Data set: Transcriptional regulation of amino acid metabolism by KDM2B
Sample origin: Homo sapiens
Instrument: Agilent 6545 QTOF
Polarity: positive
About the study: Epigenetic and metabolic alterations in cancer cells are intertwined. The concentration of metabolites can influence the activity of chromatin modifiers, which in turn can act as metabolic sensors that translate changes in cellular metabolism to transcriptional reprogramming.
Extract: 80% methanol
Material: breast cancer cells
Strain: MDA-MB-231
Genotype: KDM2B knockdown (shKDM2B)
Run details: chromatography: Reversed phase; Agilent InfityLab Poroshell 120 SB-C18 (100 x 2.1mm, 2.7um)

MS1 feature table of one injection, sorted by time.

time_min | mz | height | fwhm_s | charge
1.12 | 306.849 | 1.2e6 | 2 | -
1.12 | 234.893 | 1.1e6 | 3 | -
1.12 | 304.825 | 7.3e5 | 2 | -
1.12 | 124.938 | 6.7e5 | 3 | -
1.12 | 166.934 | 5.2e5 | 3 | -
1.12 | 144.952 | 4.0e5 | 3 | -
1.12 | 182.902 | 3.5e5 | 3 | -
1.13 | 466.748 | 1.4e6 | 3 | -
1.17 | 448.666 | 1.1e6 | 4 | -
1.17 | 562.588 | 5.0e5 | 4 | -
1.17 | 404.685 | 2.5e5 | 3 | -
1.17 | 603.613 | 2.4e5 | 4 | -
1.17 | 924.379 | 2.1e5 | 2 | -
1.18 | 348.834 | 1.4e6 | 3 | -
1.18 | 502.677 | 1.4e6 | 3 | -
1.18 | 568.667 | 1.4e6 | 3 | -
1.18 | 496.687 | 1.4e6 | 2 | -
1.18 | 386.760 | 1.4e6 | 2 | -
1.18 | 616.599 | 1.4e6 | 3 | -
1.18 | 328.755 | 1.3e6 | 4 | -
1.18 | 154.880 | 1.3e6 | 4 | -
1.18 | 408.790 | 1.2e6 | 3 | -
1.18 | 524.706 | 1.2e6 | 3 | -
1.18 | 406.793 | 1.2e6 | 3 | -
1.18 | 464.752 | 1.1e6 | 3 | -
1.18 | 89.108 | 1.1e6 | 3 | -
1.18 | 614.600 | 1.1e6 | 3 | -
1.18 | 560.637 | 1.1e6 | 3 | -
1.18 | 234.893 | 1.0e6 | 3 | -
1.18 | 626.627 | 9.8e5 | 2 | -
1.18 | 624.630 | 9.8e5 | 3 | -
1.18 | 354.779 | 9.7e5 | 4 | -
1.18 | 251.159 | 9.5e5 | 3 | -
1.18 | 356.776 | 9.2e5 | 5 | -
1.18 | 618.595 | 9.0e5 | 2 | -
1.18 | 526.704 | 9.0e5 | 3 | -
1.18 | 582.666 | 8.1e5 | 3 | -
1.18 | 292.872 | 8.1e5 | 3 | -
1.18 | 674.555 | 7.7e5 | 3 | -
1.18 | 468.745 | 7.6e5 | 3 | -
1.18 | 156.877 | 7.5e5 | 5 | -
1.18 | 554.646 | 7.1e5 | 4 | -
1.18 | 584.662 | 7.1e5 | 3 | -
1.18 | 790.473 | 6.9e5 | 2 | -
1.18 | 474.690 | 6.5e5 | 3 | -
1.18 | 530.653 | 6.4e5 | 4 | -
1.18 | 676.553 | 6.3e5 | 3 | -
1.18 | 734.511 | 6.1e5 | 3 | -
1.18 | 742.544 | 5.9e5 | 3 | -
1.18 | 732.514 | 5.9e5 | 3 | -
1.18 | 470.696 | 5.8e5 | 4 | -
1.18 | 672.561 | 5.7e5 | 3 | -
1.18 | 640.627 | 5.4e5 | 3 | -
1.18 | 792.469 | 5.4e5 | 3 | -
1.18 | 106.951 | 5.3e5 | 3 | -
1.18 | 114.893 | 5.2e5 | 3 | -
1.18 | 588.611 | 4.9e5 | 4 | -
1.18 | 642.623 | 4.8e5 | 3 | -
1.18 | 802.498 | 4.8e5 | 2 | -
1.18 | 730.516 | 4.8e5 | 3 | -
1.18 | 590.606 | 4.6e5 | 3 | -
1.18 | 740.545 | 4.4e5 | 3 | -
1.18 | 416.732 | 4.2e5 | 3 | -
1.18 | 540.680 | 4.1e5 | 4 | -
1.18 | 788.476 | 3.9e5 | 3 | -
1.18 | 682.590 | 3.9e5 | 3 | -
1.18 | 706.526 | 3.9e5 | 3 | -
1.18 | 800.501 | 3.9e5 | 3 | -
1.18 | 794.466 | 3.9e5 | 3 | -
1.18 | 808.445 | 3.8e5 | 2 | -
1.18 | 678.549 | 3.6e5 | 3 | -
1.18 | 736.508 | 3.6e5 | 3 | -
1.18 | 288.768 | 3.5e5 | 3 | -
1.18 | 744.540 | 3.2e5 | 2 | -
1.18 | 646.570 | 3.1e5 | 5 | -
1.18 | 638.627 | 3.1e5 | 3 | -
1.18 | 708.521 | 3.0e5 | 3 | -
1.18 | 746.512 | 3.0e5 | 3 | -
1.18 | 758.538 | 2.9e5 | 3 | -
1.18 | 627.568 | 2.7e5 | 3 | -
1.18 | 648.566 | 2.6e5 | 4 | -
1.18 | 852.476 | 2.5e5 | 3 | -
1.18 | 864.422 | 2.5e5 | 4 | -
1.18 | 621.577 | 2.4e5 | 3 | -
1.18 | 860.459 | 2.4e5 | 3 | -
1.18 | 625.593 | 2.3e5 | 3 | -
1.18 | 346.727 | 2.3e5 | 3 | -
1.18 | 722.487 | 2.1e5 | 3 | -
1.18 | 484.719 | 2.1e5 | 2 | -
1.19 | 546.612 | 1.4e6 | 3 | -
1.19 | 466.749 | 1.3e6 | 3 | -
1.19 | 574.632 | 1.3e6 | 3 | -
1.19 | 446.670 | 1.3e6 | 4 | -
1.19 | 296.820 | 1.3e6 | 4 | -
1.19 | 572.636 | 1.3e6 | 4 | -
1.19 | 512.680 | 1.1e6 | 3 | -
1.19 | 266.010 | 1.1e6 | 5 | -
1.19 | 486.657 | 1.0e6 | 3 | -
1.19 | 472.695 | 1.0e6 | 4 | -
1.19 | 504.628 | 9.5e5 | 4 | -
1.19 | 298.817 | 9.3e5 | 4 | -
1.19 | 414.734 | 8.8e5 | 3 | -
1.19 | 522.711 | 8.3e5 | 4 | -
1.19 | 193.131 | 8.2e5 | 3 | -
1.19 | 244.870 | 8.1e5 | 3 | -
1.19 | 271.040 | 7.7e5 | 4 | -
1.19 | 632.595 | 7.7e5 | 3 | -
1.19 | 630.596 | 7.5e5 | 4 | -
1.19 | 412.738 | 6.9e5 | 3 | -
1.19 | 338.050 | 6.7e5 | 3 | -
1.19 | 690.555 | 6.7e5 | 3 | -
1.19 | 688.554 | 5.9e5 | 3 | -
1.19 | 225.034 | 5.9e5 | 5 | -
1.19 | 186.912 | 5.8e5 | 4 | -
1.19 | 564.585 | 5.7e5 | 4 | -
1.19 | 435.398 | 5.4e5 | 3 | -
1.19 | 157.014 | 5.2e5 | 2 | -
1.19 | 612.606 | 5.1e5 | 3 | -
1.19 | 532.650 | 5.0e5 | 3 | -
1.19 | 692.551 | 5.0e5 | 3 | -
1.19 | 544.615 | 4.9e5 | 3 | -
1.19 | 662.528 | 4.7e5 | 4 | -
1.19 | 287.992 | 4.6e5 | 2 | -
1.19 | 150.013 | 4.6e5 | 3 | -
1.19 | 115.037 | 4.0e5 | 4 | -
1.19 | 698.583 | 3.9e5 | 3 | -
1.19 | 580.670 | 3.4e5 | 3 | -
1.19 | 670.565 | 3.2e5 | 3 | -
1.19 | 441.297 | 2.8e5 | 3 | -
1.19 | 161.128 | 2.4e5 | 3 | -
1.19 | 195.135 | 2.3e5 | 3 | -
1.19 | 696.586 | 1.8e5 | 4 | -
1.19 | 766.478 | 1.7e5 | 3 | -
1.20 | 238.862 | 1.3e6 | 5 | -
1.20 | 306.957 | 1.2e6 | 4 | -
1.20 | 604.571 | 1.1e6 | 3 | -
1.20 | 780.446 | 1.0e6 | 3 | -
1.20 | 782.440 | 9.7e5 | 4 | -
1.20 | 329.922 | 9.5e5 | 3 | -
1.20 | 784.437 | 9.4e5 | 3 | -
1.20 | 506.626 | 9.2e5 | 4 | -
1.20 | 364.915 | 9.0e5 | 3 | -
1.20 | 366.913 | 8.9e5 | 3 | -
1.20 | 308.954 | 8.6e5 | 4 | -
1.20 | 494.841 | 8.0e5 | 3 | -
1.20 | 250.995 | 7.8e5 | 3 | -
1.20 | 610.563 | 7.6e5 | 3 | -
1.20 | 666.526 | 7.6e5 | 4 | -
1.20 | 664.527 | 7.1e5 | 4 | -
1.20 | 842.443 | 7.1e5 | 3 | -
1.20 | 331.919 | 6.7e5 | 3 | -
1.20 | 316.986 | 6.6e5 | 3 | -
1.20 | 844.441 | 6.1e5 | 3 | -
1.20 | 379.930 | 6.0e5 | 3 | -
1.20 | 389.879 | 5.3e5 | 3 | -
1.20 | 381.927 | 5.1e5 | 3 | -
1.20 | 422.874 | 5.0e5 | 3 | -
1.20 | 403.910 | 4.9e5 | 3 | -
1.20 | 778.447 | 4.8e5 | 3 | -
1.20 | 328.998 | 4.8e5 | 3 | -
1.20 | 424.871 | 4.7e5 | 3 | -
1.20 | 668.522 | 4.5e5 | 4 | -
1.20 | 128.032 | 4.5e5 | 3 | -
1.20 | 798.415 | 4.4e5 | 4 | -
1.20 | 846.439 | 4.3e5 | 3 | -
1.20 | 401.913 | 4.2e5 | 3 | -
1.20 | 445.840 | 4.1e5 | 3 | -
1.20 | 124.037 | 4.1e5 | 3 | -
1.20 | 337.905 | 4.0e5 | 3 | -
1.20 | 197.100 | 3.9e5 | 3 | -
1.20 | 155.042 | 3.3e5 | 4 | -
1.20 | 343.861 | 3.3e5 | 3 | -
1.20 | 182.902 | 3.1e5 | 5 | -
1.20 | 906.440 | 3.1e5 | 4 | -
1.20 | 840.447 | 2.8e5 | 4 | -
1.20 | 602.574 | 2.5e5 | 3 | -
1.20 | 446.810 | 2.3e5 | 3 | -
1.20 | 307.652 | 1.9e5 | 3 | -
1.22 | 152.031 | 1.4e6 | 6 | -
1.22 | 378.924 | 1.4e6 | 3 | -
1.22 | 376.928 | 1.3e6 | 3 | -
1.22 | 391.922 | 1.3e6 | 5 | -
1.22 | 134.045 | 1.1e6 | 3 | -
1.22 | 151.048 | 1.1e6 | 5 | -
1.22 | 106.050 | 9.7e5 | 4 | -
1.22 | 368.957 | 9.7e5 | 3 | -
1.22 | 344.844 | 8.5e5 | 3 | -
1.22 | 251.979 | 8.0e5 | 5 | -
1.22 | 124.938 | 6.8e5 | 8 | -
1.22 | 330.894 | 6.5e5 | 7 | -
1.22 | 449.881 | 5.5e5 | 4 | -
1.22 | 556.841 | 4.3e5 | 6 | -
1.22 | 426.916 | 4.2e5 | 3 | -
1.22 | 509.837 | 4.0e5 | 3 | -
1.22 | 393.920 | 3.8e5 | 4 | -
1.22 | 370.954 | 3.7e5 | 3 | -
1.22 | 428.913 | 3.2e5 | 3 | -
1.22 | 486.871 | 3.1e5 | 3 | -
1.22 | 451.878 | 2.8e5 | 5 | -
1.22 | 463.912 | 2.0e5 | 5 | -
1.23 | 322.862 | 1.4e6 | 5 | -
1.23 | 283.988 | 1.1e6 | 4 | -
1.23 | 498.782 | 7.8e5 | 5 | -
1.23 | 430.958 | 7.4e5 | 3 | -
1.23 | 438.928 | 6.8e5 | 5 | -
1.23 | 296.065 | 5.6e5 | 5 | -
1.23 | 399.144 | 5.5e5 | 3 | -
1.23 | 341.946 | 5.0e5 | 4 | -
1.23 | 246.181 | 4.8e5 | 3 | -
1.23 | 383.971 | 4.7e5 | 5 | -
1.23 | 347.995 | 4.7e5 | 6 | -
1.23 | 349.121 | 4.5e5 | 3 | -
1.23 | 350.228 | 4.4e5 | 4 | -
1.23 | 503.930 | 4.2e5 | 4 | -
1.23 | 358.821 | 3.9e5 | 5 | -
1.23 | 498.884 | 3.9e5 | 5 | -
1.23 | 349.938 | 3.8e5 | 5 | -
1.23 | 252.107 | 3.7e5 | 3 | -
1.23 | 443.928 | 2.7e5 | 3 | -
1.23 | 569.840 | 2.6e5 | 4 | -
1.23 | 558.888 | 2.5e5 | 5 | -
1.23 | 353.092 | 2.3e5 | 5 | -
1.23 | 608.874 | 1.6e5 | 3 | -
1.23 | 375.089 | 1.6e5 | 3 | -
1.24 | 404.847 | 1.3e6 | 6 | -
1.24 | 453.924 | 1.1e6 | 5 | -
1.24 | 140.037 | 1.1e6 | 5 | -
1.24 | 440.823 | 1.0e6 | 5 | -
1.24 | 205.068 | 9.3e5 | 5 | -
1.24 | 408.975 | 9.2e5 | 4 | -
1.24 | 386.993 | 6.9e5 | 3 | -
1.24 | 445.972 | 6.8e5 | 4 | -
1.24 | 511.882 | 6.2e5 | 4 | -
1.24 | 372.087 | 6.2e5 | 4 | -
1.24 | 336.838 | 6.1e5 | 5 | -
1.24 | 207.998 | 5.2e5 | 5 | -
1.24 | 560.781 | 5.1e5 | 5 | -
1.24 | 500.780 | 4.9e5 | 5 | -
1.24 | 693.838 | 3.9e5 | 3 | -
1.24 | 400.050 | 3.8e5 | 4 | -
1.24 | 108.011 | 3.7e5 | 4 | -
1.24 | 565.931 | 3.7e5 | 3 | -
1.24 | 543.950 | 3.6e5 | 3 | -
1.24 | 94.065 | 3.0e5 | 4 | -
1.24 | 305.975 | 2.9e5 | 4 | -
1.24 | 122.970 | 2.9e5 | 5 | -
1.24 | 297.967 | 2.9e5 | 3 | -
1.24 | 216.063 | 2.8e5 | 3 | -
1.24 | 469.897 | 2.6e5 | 3 | -
1.24 | 378.069 | 2.4e5 | 5 | -
1.24 | 631.840 | 2.4e5 | 3 | -
1.24 | 371.103 | 2.4e5 | 3 | -
1.24 | 103.039 | 2.4e5 | 4 | -
1.24 | 582.765 | 2.3e5 | 3 | -
1.24 | 322.110 | 2.2e5 | 5 | -
1.24 | 528.935 | 2.1e5 | 3 | -
1.24 | 460.910 | 2.0e5 | 5 | -
1.24 | 238.044 | 1.7e5 | 5 | -
1.24 | 618.741 | 1.7e5 | 4 | -
1.24 | 267.267 | 1.6e5 | 29 | -
1.25 | 338.901 | 1.3e6 | 3 | -
1.25 | 85.029 | 1.2e6 | 16 | -
1.25 | 502.824 | 1.2e6 | 5 | -
1.25 | 387.977 | 1.2e6 | 3 | -
1.25 | 442.970 | 1.2e6 | 5 | -
1.25 | 420.988 | 9.6e5 | 4 | -
1.25 | 458.860 | 9.1e5 | 3 | -
1.25 | 87.044 | 9.1e5 | 4 | -
1.25 | 86.060 | 8.4e5 | 5 | -
1.25 | 301.028 | 8.3e5 | 5 | -
1.25 | 551.899 | 8.3e5 | 3 | -
1.25 | 350.105 | 7.5e5 | 4 | -
1.25 | 622.783 | 7.3e5 | 3 | -
1.25 | 573.882 | 7.3e5 | 4 | -
1.25 | 600.800 | 6.9e5 | 3 | -
1.25 | 529.918 | 6.2e5 | 3 | -
1.25 | 113.000 | 6.1e5 | 4 | -
1.25 | 166.053 | 5.9e5 | 5 | -
1.25 | 97.029 | 5.5e5 | 7 | -
1.25 | 254.149 | 4.9e5 | 3 | -
1.25 | 540.946 | 4.6e5 | 3 | -
1.25 | 671.857 | 4.4e5 | 3 | -
1.25 | 440.925 | 4.4e5 | 5 | -
1.25 | 423.990 | 4.3e5 | 4 | -
1.25 | 327.956 | 4.3e5 | 4 | -
1.25 | 279.047 | 3.7e5 | 3 | -
1.25 | 500.929 | 3.7e5 | 5 | -
1.25 | 578.819 | 3.6e5 | 3 | -
1.25 | 485.954 | 3.4e5 | 3 | -
1.25 | 562.929 | 3.3e5 | 4 | -
1.25 | 168.032 | 3.1e5 | 4 | -
1.25 | 742.740 | 2.9e5 | 3 | -
1.25 | 264.911 | 2.7e5 | 3 | -
1.25 | 316.111 | 2.7e5 | 3 | -
1.25 | 244.896 | 2.7e5 | 9 | -
1.25 | 524.806 | 2.6e5 | 5 | -
1.25 | 644.764 | 2.5e5 | 4 | -
1.25 | 627.894 | 2.2e5 | 3 | -
1.25 | 682.887 | 2.1e5 | 3 | -
1.25 | 276.985 | 2.0e5 | 5 | -
1.25 | 351.141 | 1.9e5 | 4 | -
1.25 | 522.910 | 1.9e5 | 3 | -
1.25 | 160.920 | 1.8e5 | 9 | -
1.25 | 562.780 | 1.8e5 | 4 | -
1.25 | 514.029 | 1.6e5 | 3 | -
1.26 | 480.842 | 1.3e6 | 4 | -
1.26 | 331.111 | 1.0e6 | 6 | -
1.26 | 144.102 | 7.1e5 | 3 | -
1.26 | 462.805 | 5.2e5 | 5 | -
1.26 | 241.970 | 3.2e5 | 5 | -
1.26 | 292.045 | 2.6e5 | 3 | -
1.26 | 396.409 | 2.3e5 | 21 | -
1.26 | 518.965 | 2.1e5 | 3 | -
1.26 | 420.820 | 2.0e5 | 4 | -
1.26 | 560.885 | 2.0e5 | 5 | -
1.26 | 620.886 | 2.0e5 | 3 | -
1.26 | 702.722 | 1.6e5 | 3 | -
1.26 | 255.231 | 1.6e5 | 250 | -
1.27 | 181.033 | 4.0e5 | 3 | -
1.27 | 365.105 | 3.5e5 | 6 | -
1.27 | 891.969 | 2.4e5 | 5 | -
1.27 | 728.046 | 2.0e5 | 5 | -
1.27 | 913.949 | 2.0e5 | 5 | -
1.27 | 233.063 | 1.6e5 | 6 | -
1.27 | 396.943 | 1.6e5 | 4 | -
1.28 | 282.118 | 1.1e6 | 5 | 1
1.28 | 122.027 | 7.7e5 | 5 | -
1.28 | 266.123 | 7.3e5 | 5 | -
1.28 | 229.129 | 6.8e5 | 3 | -
1.28 | 315.142 | 6.4e5 | 5 | -
1.28 | 274.017 | 6.4e5 | 3 | -
1.28 | 389.179 | 4.9e5 | 3 | -
1.28 | 489.113 | 4.9e5 | 6 | -
1.28 | 426.007 | 3.9e5 | 9 | -
1.28 | 179.063 | 3.7e5 | 5 | -
1.28 | 235.092 | 3.4e5 | 6 | -
1.28 | 750.028 | 3.1e5 | 9 | -
1.28 | 452.053 | 2.2e5 | 3 | -
1.28 | 173.042 | 2.2e5 | 7 | -
1.28 | 474.035 | 1.6e5 | 4 | -
1.29 | 115.037 | 1.4e6 | 3 | -
1.29 | 511.096 | 3.3e5 | 5 | -
1.29 | 230.935 | 2.7e5 | 8 | -
1.29 | 262.103 | 1.6e5 | 4 | -
1.31 | 332.094 | 1.2e6 | 6 | 1
1.31 | 176.040 | 7.4e5 | 4 | -
1.31 | 167.031 | 4.2e5 | 7 | -
1.31 | 212.017 | 3.5e5 | 3 | -
1.31 | 227.063 | 2.9e5 | 2 | -
1.32 | 772.011 | 5.4e5 | 9 | -
1.32 | 447.988 | 3.0e5 | 5 | -
1.32 | 315.969 | 2.6e5 | 5 | -
1.32 | 302.037 | 2.4e5 | 5 | -
1.32 | 217.993 | 2.4e5 | 4 | -
1.32 | 253.969 | 2.3e5 | 4 | -
1.32 | 212.953 | 2.1e5 | 9 | -
1.32 | 454.723 | 1.8e5 | 5 | -
1.33 | 338.805 | 4.8e5 | 4 | -
1.33 | 354.077 | 3.1e5 | 7 | -
1.33 | 196.073 | 3.1e5 | 5 | -
1.33 | 228.021 | 2.6e5 | 3 | -
1.33 | 432.740 | 2.5e5 | 7 | -
1.33 | 611.025 | 2.3e5 | 9 | -
1.33 | 275.951 | 2.0e5 | 3 | -
1.33 | 98.060 | 1.9e5 | 16 | -
1.34 | 204.086 | 7.4e5 | 4 | -
1.34 | 427.095 | 7.2e5 | 5 | -
1.34 | 223.012 | 6.1e5 | 3 | -
1.34 | 731.992 | 5.3e5 | 5 | -
1.34 | 163.060 | 5.0e5 | 12 | -
1.34 | 222.097 | 4.6e5 | 8 | -
1.34 | 793.994 | 4.4e5 | 6 | -
1.34 | 337.160 | 3.8e5 | 4 | -
1.34 | 266.849 | 2.8e5 | 8 | -
1.34 | 193.131 | 2.7e5 | 5 | -
1.34 | 789.951 | 2.5e5 | 4 | -
1.34 | 298.100 | 2.2e5 | 4 | -
1.34 | 663.041 | 1.9e5 | 5 | -
1.34 | 280.971 | 1.8e5 | 3 | -
1.34 | 342.970 | 1.7e5 | 3 | -
1.34 | 471.058 | 1.6e5 | 3 | -
1.34 | 742.021 | 1.6e5 | 5 | -
1.35 | 608.087 | 9.2e5 | 7 | 1
1.35 | 276.119 | 6.4e5 | 3 | -
1.35 | 218.919 | 5.4e5 | 5 | -
1.35 | 448.973 | 3.9e5 | 9 | -
1.35 | 625.115 | 3.8e5 | 8 | -
1.35 | 209.059 | 3.5e5 | 5 | -
1.35 | 119.085 | 3.1e5 | 5 | -
1.35 | 449.077 | 2.9e5 | 4 | -
1.35 | 232.025 | 2.7e5 | 8 | -
1.35 | 122.974 | 2.7e5 | 4 | -
1.35 | 589.044 | 2.2e5 | 5 | -
1.35 | 668.026 | 2.2e5 | 7 | -
1.35 | 633.007 | 2.0e5 | 7 | -
1.36 | 330.138 | 1.3e6 | 4 | -
1.36 | 158.964 | 1.2e6 | 4 | -
1.36 | 226.951 | 8.3e5 | 5 | -
1.36 | 172.004 | 5.2e5 | 4 | -
1.36 | 426.991 | 4.6e5 | 12 | -
